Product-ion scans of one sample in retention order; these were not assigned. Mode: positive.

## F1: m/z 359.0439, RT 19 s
50-100%: m/z 359.0434
20-50%: m/z 269.0481
5-20%: m/z 301.0380	287.0587	257.0480	255.0325	204.0241	199.9904	132.0032	62.9824
0-5%: m/z 315.0535	313.0382	283.0267	271.0642	243.0326	226.0061	189.0609	175.0454	160.0343	146.0187	138.0524	134.0189

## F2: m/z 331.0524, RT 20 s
50-100%: m/z 331.0512	287.0547	225.0544
20-50%: m/z 305.0653	269.0441	243.0650	56.9647
5-20%: m/z 287.1200	261.0756	217.0856	211.1050	211.0690	201.0544	199.0753	181.0646	172.0280	164.0229	125.1074	96.9222
0-5%: m/z 231.0648	200.0226	142.0174

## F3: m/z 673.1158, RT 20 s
50-100%: m/z 337.0617	315.0795
20-50%: m/z 381.0252
5-20%: m/z 673.1212	204.0239	199.9903
0-5%: m/z 359.0434	323.0189	279.0566	257.0744	255.0331	247.0664	221.0868	217.0552	203.0767	182.0421	175.0451	138.0518	132.0030	96.9221	80.9483	62.9823

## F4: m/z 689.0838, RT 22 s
50-100%: m/z 315.0796
20-50%: m/z 353.0349
5-20%: m/z 396.9933
0-5%: m/z 631.8172	574.1013	383.1305	248.1101	237.9298	233.9577	182.0413	107.0588	94.9680	62.9678	55.8972

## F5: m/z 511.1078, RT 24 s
50-100%: m/z 331.0447
20-50%: m/z 287.0547	243.0649
5-20%: m/z 408.3109	340.9511	305.0652	288.1768	269.0456	225.0546	125.9725
0-5%: m/z 191.0081

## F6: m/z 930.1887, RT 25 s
50-100%: m/z 293.0976	160.0603
20-50%: m/z 132.0656
0-5%: m/z 707.1048	703.8747	698.9211	438.3433	247.0918	103.9970	75.0804

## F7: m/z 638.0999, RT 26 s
50-100%: m/z 293.0977	160.0604
20-50%: m/z 132.0656
0-5%: m/z 636.2607	247.0924	102.0557	88.0398	86.0606	63.9797

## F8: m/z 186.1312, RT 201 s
50-100%: m/z 163.1148	93.0370
20-50%: m/z 145.1043	95.0163	79.0216	75.0267	61.0111
5-20%: m/z 186.1305	181.1259	175.0317	127.0938	121.0680	107.0528	84.9602	77.0058	62.9903
0-5%: m/z 166.0257	102.9707	96.9950	83.0860	81.0007	71.0860

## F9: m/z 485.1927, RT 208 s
50-100%: m/z 309.1595
20-50%: m/z 160.1119
5-20%: m/z 307.7667	281.7385	244.1975	162.1287	144.9716
0-5%: m/z 76.9466

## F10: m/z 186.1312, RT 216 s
50-100%: m/z 163.1148
20-50%: m/z 145.1042	95.0163	93.0371	79.0215	61.0112
5-20%: m/z 181.1250	107.0525	84.9603	81.0008	77.0059	75.0267	62.9905
0-5%: m/z 186.1303	175.0314	143.8752	135.0835	127.0937	121.0680	96.9954	83.0863	71.0864

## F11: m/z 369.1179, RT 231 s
50-100%: m/z 369.1180
20-50%: m/z 62.9824
5-20%: m/z 250.0814	208.0347	185.0181	85.8835	75.0205	62.0387

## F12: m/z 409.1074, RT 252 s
50-100%: m/z 84.9603
20-50%: m/z 301.0504	283.0398	280.0853
5-20%: m/z 409.1072	399.1187	311.0355	298.0966	169.8418	139.8337	120.9817	102.9707	85.9621

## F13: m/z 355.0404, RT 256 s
50-100%: m/z 117.0284	115.0327
20-50%: m/z 143.0071	141.0116	118.0318	116.0366
5-20%: m/z 355.0429	234.1122	144.0110	142.0155	139.0387
0-5%: m/z 308.8999	307.8412	250.7475	213.1637	185.1324	142.9966	135.1173	118.0248	111.0442	76.9659	76.9618

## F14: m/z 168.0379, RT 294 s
50-100%: m/z 150.0662	117.9597
20-50%: m/z 151.0116	135.9700	118.9677
5-20%: m/z 140.9513	126.0776	109.0014	100.9574	86.9419	84.9601	82.0268	67.9355
0-5%: m/z 134.9706	95.1158	81.0676	59.0611	54.0784

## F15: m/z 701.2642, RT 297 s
50-100%: m/z 411.1217	84.9602
20-50%: m/z 393.1119
5-20%: m/z 429.1335	292.0847	290.0692	282.1024	274.0756	264.0899	172.1125	102.9704
0-5%: m/z 553.9372	520.2357	505.8969	466.4492	365.1136	246.0805	85.0968	58.9250	56.9656	50.9256

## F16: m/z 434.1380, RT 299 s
50-100%: m/z 411.1222	84.9602
20-50%: m/z 393.1127	264.0902
5-20%: m/z 338.0612	308.1451	292.0859	285.0572	267.0453	214.0066	172.1128	102.9711	101.9475	56.9655
0-5%: m/z 54.9472

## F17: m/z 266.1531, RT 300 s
50-100%: m/z 266.1534
5-20%: m/z 210.0922	209.0840	196.0764	182.8650	169.2196	168.0805	97.9921	71.9290

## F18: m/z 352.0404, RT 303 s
50-100%: m/z 115.0327
20-50%: m/z 141.0117
5-20%: m/z 352.0414	310.1631	120.0447
0-5%: m/z 270.8569	191.1251	78.9230

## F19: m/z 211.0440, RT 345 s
50-100%: m/z 152.0065	119.9573
20-50%: m/z 137.9674
5-20%: m/z 194.0175	169.9822	168.0766	151.0113	93.8995	76.9723

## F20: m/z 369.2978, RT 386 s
50-100%: m/z 369.2974
5-20%: m/z 316.6807	307.9303	298.1436	222.2365	214.8591	187.8866	82.8952	76.9803	61.9583

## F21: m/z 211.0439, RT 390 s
50-100%: m/z 119.9573
20-50%: m/z 152.0065	137.9677
5-20%: m/z 187.9942	169.0797	168.0772	151.0117	120.9652	76.9884
0-5%: m/z 194.0170	185.1147	169.9846	94.9169	94.1183	57.9382

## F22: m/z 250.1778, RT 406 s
50-100%: m/z 250.1776
5-20%: m/z 226.8973	203.8811	76.9834

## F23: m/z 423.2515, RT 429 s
50-100%: m/z 359.2083	341.1983	189.0057	174.9898
20-50%: m/z 377.2197	177.0055	173.0106
5-20%: m/z 213.0431	203.0212	199.0261	195.0677	191.0211	187.0258	185.0110	181.0523	170.9949	158.9950	145.0159	143.0008	131.0001	116.9847	116.9722

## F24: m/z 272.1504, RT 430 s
50-100%: m/z 272.1505	230.1393
20-50%: m/z 231.1243
5-20%: m/z 149.8710	149.0699	148.0864

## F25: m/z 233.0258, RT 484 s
50-100%: m/z 104.0086	87.9775
20-50%: m/z 147.0133
5-20%: m/z 150.0664	105.0039	83.0610	76.9730	76.9691

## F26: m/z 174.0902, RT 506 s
50-100%: m/z 174.0898
5-20%: m/z 133.0634	111.0555	92.0374	76.9688
0-5%: m/z 85.0671	56.0237

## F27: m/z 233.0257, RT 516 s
50-100%: m/z 104.0086	87.9774
20-50%: m/z 147.0139
5-20%: m/z 224.1092	150.0664	105.0038	83.0608	76.9725
0-5%: m/z 73.0801	53.9060

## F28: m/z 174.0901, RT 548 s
50-100%: m/z 174.0904
20-50%: m/z 133.0633	92.0374
5-20%: m/z 147.0798	106.0531	65.0268
0-5%: m/z 169.0524	104.1293	76.9616

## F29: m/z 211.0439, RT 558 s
50-100%: m/z 152.0065
20-50%: m/z 170.0297
5-20%: m/z 195.1534	194.0183	168.0768	151.0119	89.0042	76.9531	76.9490	60.9999

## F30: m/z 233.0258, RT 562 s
50-100%: m/z 104.0086	87.9776
20-50%: m/z 147.0143
5-20%: m/z 151.0697	150.0656	105.0039	85.0257	76.9514
0-5%: m/z 178.8896	76.9550	64.9523

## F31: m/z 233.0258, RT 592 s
50-100%: m/z 104.0086	87.9775
20-50%: m/z 147.0138
5-20%: m/z 150.0659	148.0858	105.0038
0-5%: m/z 112.0581	76.9414

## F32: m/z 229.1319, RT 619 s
50-100%: m/z 188.1057
20-50%: m/z 187.0978
5-20%: m/z 147.0791	147.0663
0-5%: m/z 106.0531	67.0178	60.0894

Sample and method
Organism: Homo sapiens
Mass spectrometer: Q Exactive
Material: blood plasma
Clinical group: rheumatoid arthritis
Extract: methanol-water (1:1)
Treatment: anti-inflammatory diet
Method: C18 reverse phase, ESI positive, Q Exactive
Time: visit T2
Title: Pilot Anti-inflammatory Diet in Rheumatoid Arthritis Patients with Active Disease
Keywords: rheumatoid arthritis, diet
